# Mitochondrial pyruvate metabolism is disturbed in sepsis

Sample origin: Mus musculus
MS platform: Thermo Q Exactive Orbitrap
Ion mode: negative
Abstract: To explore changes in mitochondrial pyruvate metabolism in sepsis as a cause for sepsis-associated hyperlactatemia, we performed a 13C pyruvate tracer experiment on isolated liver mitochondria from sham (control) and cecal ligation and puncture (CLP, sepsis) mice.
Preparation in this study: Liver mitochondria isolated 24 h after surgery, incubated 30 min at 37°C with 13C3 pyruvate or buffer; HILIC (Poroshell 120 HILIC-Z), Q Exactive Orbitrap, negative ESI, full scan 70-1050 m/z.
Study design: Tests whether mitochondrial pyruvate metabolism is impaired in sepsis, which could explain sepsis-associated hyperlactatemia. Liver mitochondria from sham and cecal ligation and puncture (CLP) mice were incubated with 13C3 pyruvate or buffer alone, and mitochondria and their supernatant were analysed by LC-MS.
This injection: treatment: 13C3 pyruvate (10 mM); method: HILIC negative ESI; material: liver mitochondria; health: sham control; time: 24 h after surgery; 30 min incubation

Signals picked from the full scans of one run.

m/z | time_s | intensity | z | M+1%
116.928 | 750 | 1.7e7 | - | -
90.019 | 752 | 2.2e7 | - | -
87.045 | 753 | 9.0e7 | - | -
87.045 | 755 | 8.9e7 | - | -
87.045 | 756 | 9.9e7 | - | -
141.017 | 756 | 1.9e7 | - | -
101.024 | 757 | 3.6e7 | - | -
87.045 | 760 | 1.2e8 | - | -
141.017 | 762 | 2.0e7 | - | -
116.928 | 762 | 1.7e7 | - | -
87.045 | 763 | 1.1e8 | - | -
90.019 | 764 | 2.3e7 | - | -
87.045 | 765 | 1.3e8 | - | -
101.024 | 768 | 2.0e7 | - | -
87.045 | 768 | 1.3e8 | - | -
116.928 | 772 | 1.6e7 | - | -
87.045 | 772 | 1.5e8 | - | -
90.019 | 773 | 2.3e7 | - | -
87.045 | 774 | 1.5e8 | 1 | 0
87.045 | 778 | 1.7e8 | - | -
90.019 | 780 | 2.0e7 | - | -
87.045 | 784 | 1.6e8 | - | -
87.045 | 786 | 1.7e8 | - | -
90.019 | 787 | 1.9e7 | - | -
87.045 | 789 | 1.4e8 | 1 | 0
379.133 | 793 | 3.1e8 | 1 | 16
87.045 | 799 | 1.1e8 | - | -
87.045 | 804 | 9.2e7 | - | -
121.033 | 805 | 2.0e7 | - | -
115.921 | 805 | 1.7e7 | - | -
87.045 | 806 | 9.0e7 | - | -
87.045 | 809 | 7.8e7 | - | -
121.033 | 809 | 2.1e7 | - | -
115.921 | 810 | 1.9e7 | - | -
141.017 | 811 | 1.6e7 | - | -
87.045 | 813 | 7.3e7 | - | -
117.019 | 813 | 2.2e7 | - | -
87.045 | 817 | 6.5e7 | - | -
115.040 | 817 | 2.6e7 | - | -
115.921 | 819 | 1.9e7 | - | -
90.019 | 822 | 1.6e7 | - | -
90.019 | 823 | 1.6e7 | - | -
117.019 | 824 | 1.7e7 | - | -
379.134 | 824 | 4.7e7 | - | -
87.045 | 825 | 5.7e7 | - | -
133.014 | 825 | 4.1e7 | - | -
115.921 | 825 | 1.9e7 | - | -
141.017 | 825 | 1.7e7 | - | -
115.921 | 828 | 2.0e7 | - | -
141.017 | 828 | 1.8e7 | - | -
136.024 | 828 | 1.6e7 | - | -
136.024 | 831 | 2.1e7 | - | -
141.017 | 834 | 1.7e7 | - | -
136.024 | 835 | 1.9e7 | - | -
115.040 | 836 | 4.4e7 | - | -
137.027 | 836 | 3.8e7 | - | -
606.074 | 837 | 1.9e7 | 1 | 18
87.045 | 838 | 4.3e7 | - | -
133.014 | 839 | 5.3e7 | - | -
152.046 | 839 | 2.5e7 | - | -
147.030 | 839 | 1.6e7 | - | -
152.046 | 841 | 3.4e7 | - | -
115.921 | 842 | 1.8e7 | - | -
133.014 | 843 | 6.0e7 | - | -
188.056 | 843 | 2.2e7 | - | -
115.040 | 844 | 5.7e7 | 1 | 5
147.030 | 844 | 2.5e7 | - | -
152.046 | 844 | 4.5e7 | - | -
141.017 | 844 | 1.9e7 | - | -
188.056 | 845 | 2.9e7 | - | -
147.030 | 848 | 2.4e7 | 1 | 6
115.921 | 848 | 2.0e7 | - | -
133.014 | 850 | 4.4e7 | - | -
188.056 | 852 | 5.2e7 | 1 | 7
212.074 | 852 | 1.7e7 | - | -
115.040 | 853 | 4.0e7 | - | -
133.014 | 853 | 3.7e7 | - | -
152.046 | 853 | 3.3e7 | - | -
141.017 | 853 | 1.9e7 | - | -
87.045 | 854 | 3.8e7 | - | -
145.014 | 855 | 2.4e7 | - | -
152.046 | 856 | 2.4e7 | - | -
115.921 | 858 | 2.1e7 | - | -
87.045 | 859 | 3.4e7 | - | -
212.074 | 859 | 1.6e7 | - | -
152.046 | 861 | 1.5e7 | - | -
115.040 | 862 | 3.5e7 | - | -
145.014 | 862 | 3.3e7 | - | -
141.017 | 862 | 1.9e7 | - | -
145.014 | 864 | 3.8e7 | 1 | 6
115.921 | 864 | 2.0e7 | - | -
101.024 | 865 | 1.5e7 | 1 | 7
87.045 | 869 | 3.2e7 | - | -
115.040 | 869 | 2.9e7 | - | -
212.074 | 869 | 1.6e7 | - | -
145.014 | 870 | 3.8e7 | - | -
87.045 | 871 | 2.9e7 | - | -
145.014 | 873 | 3.2e7 | - | -
141.017 | 873 | 1.8e7 | - | -
212.074 | 873 | 1.5e7 | - | -
202.108 | 873 | 2.4e7 | 1 | 10
181.045 | 878 | 2.6e7 | - | -
115.921 | 882 | 1.9e7 | - | -
212.074 | 882 | 1.6e7 | - | -
181.045 | 885 | 9.5e7 | - | -
202.108 | 886 | 2.2e7 | - | -
212.074 | 888 | 1.7e7 | - | -
181.045 | 889 | 1.1e8 | 1 | 0
90.019 | 889 | 2.8e7 | - | -
87.045 | 890 | 2.8e7 | - | -
202.108 | 890 | 2.4e7 | - | -
212.074 | 892 | 1.7e7 | - | -
181.045 | 893 | 1.3e8 | - | -
90.019 | 893 | 3.2e7 | - | -
212.074 | 902 | 1.8e7 | - | -
87.045 | 903 | 2.5e7 | - | -
115.921 | 904 | 1.9e7 | - | -
115.921 | 907 | 2.0e7 | - | -
141.017 | 907 | 1.8e7 | - | -
90.019 | 908 | 1.8e7 | - | -
115.921 | 908 | 1.9e7 | - | -
87.045 | 909 | 2.3e7 | - | -
141.017 | 911 | 1.8e7 | - | -
87.045 | 912 | 2.2e7 | - | -
87.045 | 914 | 2.5e7 | - | -
90.019 | 914 | 1.6e7 | - | -
357.086 | 915 | 2.3e7 | 1 | 11
141.017 | 917 | 1.8e7 | - | -
115.921 | 918 | 2.0e7 | - | -
87.045 | 920 | 2.4e7 | - | -
115.921 | 923 | 2.4e7 | - | -
141.017 | 923 | 1.8e7 | - | -
116.928 | 923 | 1.6e7 | - | -
87.045 | 929 | 2.4e7 | - | -
115.921 | 930 | 2.5e7 | - | -
116.928 | 930 | 1.7e7 | - | -
116.928 | 939 | 1.7e7 | - | -
268.118 | 941 | 2.4e7 | 1 | 15
87.045 | 941 | 2.3e7 | - | -
115.921 | 943 | 2.4e7 | - | -
212.074 | 951 | 1.6e7 | - | -
212.074 | 957 | 1.6e7 | - | -
116.928 | 960 | 1.6e7 | - | -
115.921 | 962 | 2.3e7 | - | -
87.045 | 962 | 2.0e7 | - | -
212.074 | 966 | 1.6e7 | - | -
116.928 | 967 | 1.6e7 | - | -
87.045 | 968 | 2.0e7 | - | -
115.921 | 973 | 2.5e7 | - | -
87.045 | 976 | 2.2e7 | - | -
115.921 | 978 | 2.8e7 | - | -
116.928 | 978 | 1.8e7 | - | -
155.071 | 978 | 1.6e7 | - | -
159.102 | 979 | 2.8e7 | - | -
87.045 | 980 | 2.2e7 | - | -
159.102 | 983 | 3.4e7 | 1 | 0
87.045 | 984 | 2.1e7 | - | -
87.045 | 989 | 2.2e7 | - | -
116.928 | 991 | 1.7e7 | - | -
157.087 | 997 | 1.9e7 | - | -
155.071 | 997 | 1.6e7 | 1 | 9
159.102 | 1000 | 3.6e7 | - | -
87.045 | 1002 | 2.1e7 | - | -
116.928 | 1002 | 1.7e7 | - | -
159.102 | 1004 | 3.9e7 | - | -
115.921 | 1006 | 2.5e7 | - | -
116.928 | 1007 | 1.7e7 | - | -
87.045 | 1009 | 2.0e7 | - | -
115.921 | 1014 | 2.4e7 | - | -
116.928 | 1014 | 1.6e7 | - | -
115.921 | 1020 | 2.9e7 | - | -
116.928 | 1020 | 1.8e7 | - | -
87.045 | 1025 | 1.9e7 | - | -
87.045 | 1030 | 1.9e7 | - | -
87.045 | 1031 | 1.9e7 | - | -
116.928 | 1031 | 1.6e7 | - | -
115.921 | 1032 | 2.5e7 | - | -
87.045 | 1035 | 1.7e7 | - | -
115.921 | 1039 | 2.2e7 | - | -
115.921 | 1042 | 2.7e7 | - | -
116.928 | 1042 | 1.7e7 | - | -
87.045 | 1043 | 1.8e7 | - | -
87.045 | 1044 | 1.9e7 | - | -
115.921 | 1049 | 2.5e7 | - | -
87.045 | 1053 | 1.7e7 | - | -
116.928 | 1054 | 1.7e7 | - | -
116.928 | 1064 | 1.6e7 | - | -
87.045 | 1066 | 1.9e7 | - | -
115.921 | 1068 | 2.6e7 | - | -
87.045 | 1073 | 1.8e7 | - | -
116.928 | 1075 | 1.6e7 | - | -
141.017 | 1075 | 1.6e7 | - | -
115.921 | 1079 | 2.8e7 | - | -
87.045 | 1079 | 1.9e7 | - | -
116.928 | 1079 | 1.7e7 | - | -
141.017 | 1083 | 1.5e7 | - | -
87.045 | 1087 | 1.7e7 | - | -
87.045 | 1089 | 1.9e7 | - | -
141.017 | 1097 | 1.7e7 | - | -
116.928 | 1103 | 1.5e7 | - | -
